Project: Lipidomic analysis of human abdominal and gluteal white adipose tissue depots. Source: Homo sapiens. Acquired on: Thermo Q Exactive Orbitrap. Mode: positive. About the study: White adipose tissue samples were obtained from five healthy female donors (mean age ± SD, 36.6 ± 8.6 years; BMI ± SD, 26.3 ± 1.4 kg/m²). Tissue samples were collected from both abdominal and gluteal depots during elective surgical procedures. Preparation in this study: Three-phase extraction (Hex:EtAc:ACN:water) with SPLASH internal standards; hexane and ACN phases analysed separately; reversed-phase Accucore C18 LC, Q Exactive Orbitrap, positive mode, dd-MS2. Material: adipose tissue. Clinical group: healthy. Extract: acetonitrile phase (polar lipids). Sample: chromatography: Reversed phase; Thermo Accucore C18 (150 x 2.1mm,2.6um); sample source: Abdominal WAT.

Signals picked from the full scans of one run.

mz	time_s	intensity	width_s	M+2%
375.3225	200	2.5e5	214	-
311.2564	200	2.2e5	38	-
425.1354	200	7.5e4	80	-
667.4804	200	6.8e4	77	-
385.8735	200	6.3e4	85	-
659.2881	200	5.5e4	19	-
427.2652	200	5.4e4	40	-
372.0666	200	4.7e4	40	-
430.3896	203	4.0e5	16	-
516.3914	203	1.7e5	21	-
356.3893	203	9.3e4	147	-
454.2929	205	3.5e5	13	-
804.6036	205	2.4e5	13	-
341.2674	205	1.5e5	19	-
272.2224	205	7.8e4	27	-
263.2374	205	7.2e4	222	-
839.3731	208	4.5e5	8	-
756.4877	208	4.4e5	11	-
443.3351	208	4.1e5	13	-
395.3639	208	2.6e5	24	-
760.5788	211	3.4e5	16	-
421.3527	211	3.2e5	13	-
270.2427	211	2.8e5	13	-
466.4108	211	2.6e5	13	-
306.3006	211	2.1e5	35	-
472.3636	211	2.0e5	16	-
439.8167	211	1.5e5	30	-
492.8854	211	1.4e5	427	-
580.4177	211	1.0e5	21	-
422.3848	213	2.0e5	24	-
561.3655	213	1.1e5	51	-
505.3546	213	1.1e5	243	-
682.3642	216	5.1e5	43	-
758.4953	216	4.6e5	16	-
637.3062	216	3.7e5	38	-
420.2774	216	1.0e5	110	-
414.8681	216	8.5e4	341	-
304.8959	216	6.5e4	102	-
520.3349	216	5.6e4	16	-
337.2354	219	4.3e5	8	-
360.3114	219	3.6e5	8	-
286.2745	219	2.8e5	11	-
332.2799	219	1.9e5	8	-
659.2888	219	1.0e5	57	-
514.3764	219	7.9e4	59	-
659.5147	219	7.8e4	43	-
644.4958	219	6.8e4	91	-
703.5411	219	6.0e4	27	-
275.2781	219	5.8e4	49	-
453.3439	219	5.7e4	78	-
790.5895	219	5.5e4	40	-
303.2900	219	5.0e4	27	-
378.3585	221	1.3e5	22	-
262.8884	221	1.0e5	192	-
746.5635	221	8.1e4	86	-
430.8546	221	7.1e4	118	-
429.2620	221	7.0e4	67	-
598.4454	221	6.5e4	75	-
442.1256	221	4.3e4	16	-
728.4508	224	2.1e5	11	-
666.4357	224	1.5e5	11	-
294.8790	224	1.0e5	147	-
346.8807	224	8.1e4	275	-
311.2951	224	7.3e4	30	-
376.3268	224	5.3e4	16	-
351.3308	227	1.1e5	19	-
463.8035	227	6.0e4	27	-
506.3617	229	2.5e5	11	-
764.4108	229	2.1e5	16	-
760.5799	229	1.9e5	11	-
696.4366	229	1.9e5	13	-
334.3319	229	7.1e4	22	-
477.0976	229	6.5e4	78	-
284.8503	229	4.9e4	13	-
482.3621	232	4.9e5	11	-
547.3175	232	4.8e5	8	-
390.3131	232	2.1e5	11	-
412.2962	232	1.5e5	11	-
317.1155	232	5.8e4	107	-
510.3567	235	1.8e5	11	-
553.7266	235	1.5e5	11	-
305.9127	235	1.2e5	163	-
356.3532	235	6.4e4	86	-
372.1669	235	4.4e4	19	-
418.3173	238	4.4e5	8	-
270.2798	238	2.7e5	13	-
446.3491	238	1.1e5	19	-
560.8731	238	7.1e4	126	-
280.8909	238	5.3e4	62	-
467.4582	240	1.3e5	13	-
353.3424	240	9.8e4	29	-
338.3424	240	8.7e4	49	-
391.8300	240	6.2e4	83	-
755.5328	243	2.3e5	13	-
435.3695	243	1.5e5	16	-
532.3179	246	5.3e5	8	-
733.5198	246	3.1e5	11	-
256.2641	246	2.9e5	13	-
286.2297	246	2.2e5	16	-
369.3847	246	2.1e5	11	-
417.3020	246	1.5e5	280	-
650.4409	246	1.3e5	19	-
457.3512	246	1.2e5	16	-
479.2626	246	4.8e4	21	-
269.1754	246	4.6e4	32	-
259.1698	248	3.5e5	11	-
711.5067	248	3.5e5	13	-
298.3474	248	2.9e5	78	-
385.2106	248	1.6e5	382	-
428.3747	251	2.6e5	11	-
391.3427	251	2.5e5	21	-
295.2126	251	4.2e4	29	-
689.4939	254	3.6e5	13	-
772.4763	254	2.1e5	11	-
518.3703	254	1.9e5	11	-
765.3741	254	1.9e5	13	-
400.3796	254	1.7e5	11	-
440.3149	254	1.5e5	11	-
523.3256	254	1.5e5	13	-
298.2463	254	4.9e4	51	-
401.1757	254	4.4e4	49	-
667.4805	256	4.5e5	13	-
368.2204	256	8.2e4	107	-
358.1512	256	4.7e4	24	-
645.4675	259	4.6e5	16	-
326.3061	259	3.5e5	11	-
354.3374	259	3.2e5	13	-
336.3267	259	2.1e5	16	-
270.3161	259	1.2e5	67	-
385.3794	259	1.1e5	24	-
260.1579	259	5.8e4	73	-
582.2090	262	4.9e5	11	-
623.4543	262	4.6e5	16	-
376.3197	262	3.8e5	8	-
393.2995	262	5.4e4	11	-
431.8588	262	4.9e4	19	-
311.2952	262	4.7e4	16	-
601.4413	264	5.3e5	24	-
427.3904	264	1.6e5	14	-
370.2956	264	4.3e4	48	-
579.4281	267	5.2e5	24	-
802.5230	267	2.7e5	11	-
441.8883	267	8.2e4	283	-
509.8760	267	5.4e4	75	-
463.8033	267	5.2e4	27	-
306.8523	270	1.9e5	504	-
342.3008	270	5.5e4	65	-
304.1550	270	5.0e4	19	-
442.1258	270	4.8e4	38	-
557.4148	273	5.0e5	30	-
282.2797	273	1.6e5	35	-
372.0667	273	6.3e4	118	-
535.4017	275	4.6e5	29	-
546.3543	275	3.5e5	13	-
434.3203	275	2.1e5	11	-
476.3077	275	6.8e4	104	-
372.3483	275	6.2e4	19	-
341.2694	275	4.9e4	35	-
513.3887	278	3.4e5	40	-
270.2797	278	2.7e5	16	-
390.3221	278	1.1e5	29	-
261.1119	278	5.5e4	64	-
364.3428	280	3.8e5	35	-
491.3755	280	3.3e5	51	-
347.3162	280	3.1e5	11	-
324.2175	280	1.5e5	384	-
412.4158	280	1.5e5	16	-
384.3114	280	1.4e5	11	-
385.2354	280	9.0e4	83	-
964.7160	280	7.0e4	19	-
332.2802	280	4.6e4	21	-
363.2933	283	3.2e5	115	-
259.1696	283	2.3e5	13	-
352.2465	283	1.5e5	428	-
753.4214	283	4.9e4	24	-
622.1060	286	2.3e5	13	-
469.3626	286	2.2e5	48	-
581.4002	286	8.2e4	16	-
920.6898	286	7.8e4	27	-
507.1392	286	5.1e4	27	-
303.2900	288	2.3e5	13	-
607.0965	288	2.0e5	8	-
325.2720	288	9.7e4	40	-
374.0638	288	6.4e4	88	-
306.2432	288	6.2e4	83	-
420.2971	288	5.9e4	48	-
592.4207	291	2.9e5	11	-
447.3486	291	1.3e5	80	-
876.6628	291	9.5e4	40	-
641.3977	291	7.0e4	78	-
577.7456	294	3.3e5	11	-
658.4897	294	3.1e5	11	-
409.3115	294	1.7e5	11	-
832.6368	294	1.3e5	27	-
857.6017	294	1.2e5	13	-
563.0700	296	3.1e5	13	-
495.4896	296	2.5e5	16	-
835.5874	296	2.1e5	13	-
510.4373	296	7.5e4	59	-
548.3948	299	3.6e5	16	-
